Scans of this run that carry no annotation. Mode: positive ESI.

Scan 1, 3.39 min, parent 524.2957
large (> 20 %): m/z 265.2516; 339.2881; 419.2546
medium (5–20 %): m/z 165.1366; 196.8400; 302.0315; 323.0813; 366.2943; 443.3333; 444.3395

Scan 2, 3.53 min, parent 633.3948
large (> 20 %): m/z 451.1926
medium (5–20 %): m/z 196.8372; 257.0777; 301.1046; 345.1306; 407.1695
small (≤ 5 %): m/z 363.1378; 389.1573; 433.1884; 457.2549

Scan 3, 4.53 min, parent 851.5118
large (> 20 %): m/z 394.2341; 412.2453; 422.2646; 440.2759
medium (5–20 %): m/z 454.2932; 515.3411; 543.3751
small (≤ 5 %): m/z 426.2547

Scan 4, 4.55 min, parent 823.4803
large (> 20 %): m/z 394.2342; 412.2447; 413.2473
medium (5–20 %): m/z 395.2374; 426.2599; 515.3431
small (≤ 5 %): m/z 516.3462

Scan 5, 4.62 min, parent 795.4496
large (> 20 %): m/z 366.2030; 384.2137; 394.2349; 412.2450
medium (5–20 %): m/z 487.3122; 515.3436
small (≤ 5 %): m/z 398.2321; 426.2604

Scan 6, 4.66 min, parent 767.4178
large (> 20 %): m/z 366.2030; 384.2132
medium (5–20 %): m/z 487.3089
small (≤ 5 %): m/z 288.8807; 343.3414; 483.8828; 488.2413; 539.2302; 540.7485; 638.4320

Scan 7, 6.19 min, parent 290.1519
large (> 20 %): m/z 245.0945
medium (5–20 %): m/z 109.9924; 196.8394; 227.0705
small (≤ 5 %): m/z 100.9195; 106.9534; 108.9111; 158.0497; 273.7130; 285.3171

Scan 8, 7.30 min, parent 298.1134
large (> 20 %): m/z 152.0561
medium (5–20 %): m/z 109.9930; 166.0730; 196.8438
small (≤ 5 %): m/z 78.9404; 126.9103; 208.1827; 238.1717

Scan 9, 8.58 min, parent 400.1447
large (> 20 %): m/z 239.1051; 268.1029
medium (5–20 %): m/z 109.9945; 131.0249; 196.8394; 263.0044

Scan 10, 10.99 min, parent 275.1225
large (> 20 %): m/z 240.0855
medium (5–20 %): m/z 109.9965; 196.8328; 212.0903
small (≤ 5 %): m/z 99.9068; 100.9147; 115.1462; 129.8672; 248.8907; 250.9793

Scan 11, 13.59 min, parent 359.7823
large (> 20 %): m/z 325.1121
medium (5–20 %): m/z 127.0385; 145.0490; 163.0595; 271.0805; 289.0911
small (≤ 5 %): m/z 85.0277

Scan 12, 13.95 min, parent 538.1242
large (> 20 %): m/z 306.0567; 334.0511; 409.0830
medium (5–20 %): m/z 196.8261; 231.0423; 317.0255
small (≤ 5 %): m/z 225.0084; 333.7954; 450.9336; 504.1062

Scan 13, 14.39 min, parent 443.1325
large (> 20 %): m/z 250.0926; 298.0957
medium (5–20 %): m/z 136.0617; 152.9396; 196.8337; 253.9389; 292.2030; 325.0909; 328.1939; 420.9638

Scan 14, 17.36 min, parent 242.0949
large (> 20 %): m/z 121.0756
medium (5–20 %): m/z 63.9335; 71.9819; 73.0974; 109.9997; 132.8916; 161.9480; 196.8338; 218.8663; 219.8341

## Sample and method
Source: Schizosaccharomyces pombe
Acquired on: LTQ Orbitrap Classic (Thermo Scientific)
Material: cell extract
Project: MetaboLights MTBLS316 - GNPS Specific biomarkers for stochastic division patterns and starvation-induced quiescence under limited glucose levels in fission yeast
Tags: Schizosaccharomyces pombe
Repository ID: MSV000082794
